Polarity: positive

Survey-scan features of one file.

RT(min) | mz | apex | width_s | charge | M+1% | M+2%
10.80 | 100.013 | 8.1e0 | 9 | - | - | -
10.80 | 100.094 | 4.1e0 | 5 | - | - | -
10.81 | 243.892 | 8.1e0 | 4 | - | - | -
10.82 | 111.521 | 1.7e1 | 6 | - | - | -
10.82 | 138.980 | 6.1e0 | 4 | - | - | -
10.83 | 128.955 | 2.8e1 | 13 | - | - | -
10.83 | 243.892 | 8.1e0 | 4 | - | - | -
10.83 | 183.967 | 3.2e0 | 5 | - | - | -
10.84 | 476.275 | 3.6e1 | 6 | - | - | -
10.84 | 595.295 | 9.1e0 | 5 | - | - | -
10.86 | 102.091 | 1.2e1 | 4 | - | - | -
10.86 | 595.295 | 9.1e0 | 5 | - | - | -
10.87 | 117.961 | 1.2e1 | 5 | - | - | -
10.87 | 199.994 | 8.1e0 | 4 | - | - | -
10.87 | 109.521 | 3.4e0 | 5 | - | - | -
10.87 | 519.329 | 3.5e1 | 5 | - | - | -
10.87 | 113.022 | 1.0e1 | 8 | - | - | -
10.89 | 110.021 | 3.2e1 | 33 | - | - | -
10.90 | 100.512 | 2.8e1 | 18 | - | - | -
10.90 | 114.973 | 8.1e0 | 5 | - | - | -
10.91 | 201.012 | 2.0e1 | 4 | - | - | -
10.91 | 130.970 | 1.9e1 | 6 | - | - | -
10.92 | 140.958 | 4.3e0 | 5 | - | - | -
10.93 | 115.973 | 1.8e1 | 4 | - | - | -
10.94 | 186.006 | 6.1e0 | 3 | - | - | -
10.95 | 182.986 | 3.0e1 | 4 | - | - | -
10.95 | 487.251 | 2.6e1 | 5 | - | - | -
10.95 | 156.995 | 7.1e0 | 6 | - | - | -
10.96 | 141.003 | 1.4e1 | 6 | - | - | -
10.96 | 114.971 | 7.2e0 | 2 | - | - | -
10.97 | 111.526 | 2.5e1 | 16 | - | - | -
10.98 | 154.998 | 2.2e1 | 3 | - | - | -
10.98 | 278.219 | 2.0e1 | 6 | - | - | -
10.98 | 124.965 | 5.1e0 | 5 | - | - | -
10.98 | 125.970 | 5.8e0 | 4 | - | - | -
10.98 | 130.017 | 5.1e0 | 3 | - | - | -
10.99 | 115.968 | 2.4e1 | 6 | - | - | -
10.99 | 145.960 | 1.1e1 | 3 | - | - | -
10.99 | 101.012 | 6.1e0 | 5 | - | - | -
10.99 | 281.099 | 4.1e0 | 5 | - | - | -
11.00 | 100.014 | 8.1e0 | 6 | - | - | -
11.01 | 186.964 | 2.3e1 | 3 | - | - | -
11.03 | 505.267 | 3.8e1 | 8 | - | - | -
11.03 | 307.181 | 5.1e0 | 6 | - | - | -
11.04 | 182.989 | 2.6e1 | 9 | - | - | -
11.04 | 337.289 | 5.1e0 | 4 | - | - | -
11.05 | 102.096 | 1.3e1 | 22 | - | - | -
11.06 | 115.970 | 2.1e1 | 7 | - | - | -
11.07 | 154.998 | 1.8e1 | 3 | - | - | -
11.07 | 506.257 | 1.3e1 | 5 | - | - | -
11.07 | 142.973 | 9.1e0 | 5 | - | - | -
11.07 | 102.032 | 5.1e0 | 3 | - | - | -
11.08 | 128.955 | 2.3e1 | 4 | - | - | -
11.08 | 130.968 | 2.0e1 | 9 | - | - | -
11.08 | 140.999 | 1.9e1 | 7 | - | - | -
11.08 | 101.512 | 6.1e0 | 8 | - | - | -
11.09 | 130.006 | 8.1e0 | 2 | - | - | -
11.09 | 158.965 | 4.0e1 | 8 | - | - | -
11.09 | 101.073 | 1.0e1 | 5 | - | - | -
11.09 | 172.005 | 8.1e0 | 3 | - | - | -
11.11 | 184.989 | 2.5e1 | 10 | - | - | -
11.12 | 580.294 | 2.0e1 | 5 | - | - | -
11.14 | 635.211 | 1.1e1 | 5 | - | - | -
11.14 | 563.199 | 6.1e0 | 3 | - | - | -
11.14 | 102.134 | 4.1e0 | 4 | - | - | -
11.15 | 130.972 | 2.2e1 | 12 | - | - | -
11.15 | 619.289 | 5.1e0 | 4 | - | - | -
11.15 | 259.217 | 5.1e0 | 4 | - | - | -
11.16 | 596.319 | 1.2e1 | 6 | - | - | -
11.16 | 144.984 | 6.1e0 | 5 | - | - | -
11.16 | 183.991 | 4.1e0 | 4 | - | - | -
11.17 | 139.991 | 3.3e1 | 8 | - | - | -
11.17 | 156.972 | 6.1e0 | 4 | - | - | -
11.18 | 111.981 | 1.7e1 | 8 | - | - | -
11.18 | 101.072 | 1.5e1 | 5 | - | - | -
11.18 | 494.339 | 5.1e0 | 5 | - | - | -
11.20 | 241.884 | 1.3e1 | 4 | - | - | -
11.20 | 184.992 | 2.6e1 | 4 | - | - | -
11.21 | 334.248 | 2.3e1 | 7 | - | - | -
11.21 | 112.965 | 9.4e0 | 4 | - | - | -
11.21 | 163.997 | 5.1e0 | 8 | - | - | -
11.22 | 128.957 | 2.3e1 | 28 | - | - | -
11.22 | 580.284 | 1.1e1 | 4 | - | - | -
11.22 | 101.506 | 5.1e0 | 4 | - | - | -
11.22 | 107.074 | 5.1e0 | 4 | - | - | -
11.23 | 113.018 | 1.5e1 | 15 | - | - | -
11.24 | 580.293 | 1.4e1 | 4 | - | - | -
11.25 | 100.510 | 3.2e1 | 13 | - | - | -
11.25 | 141.001 | 1.6e1 | 7 | - | - | -
11.25 | 111.984 | 9.1e0 | 4 | - | - | -
11.25 | 102.132 | 5.1e0 | 2 | - | - | -
11.25 | 102.032 | 4.1e0 | 5 | - | - | -
11.26 | 115.971 | 2.3e1 | 8 | - | - | -
11.26 | 303.881 | 4.1e0 | 5 | - | - | -
11.26 | 114.976 | 6.1e0 | 5 | - | - | -
11.27 | 579.289 | 3.5e1 | 6 | - | - | -
11.27 | 144.983 | 9.1e0 | 5 | - | - | -
11.27 | 636.187 | 7.1e0 | 2 | - | - | -
11.27 | 101.510 | 5.1e0 | 5 | - | - | -
11.28 | 155.003 | 2.1e1 | 8 | - | - | -
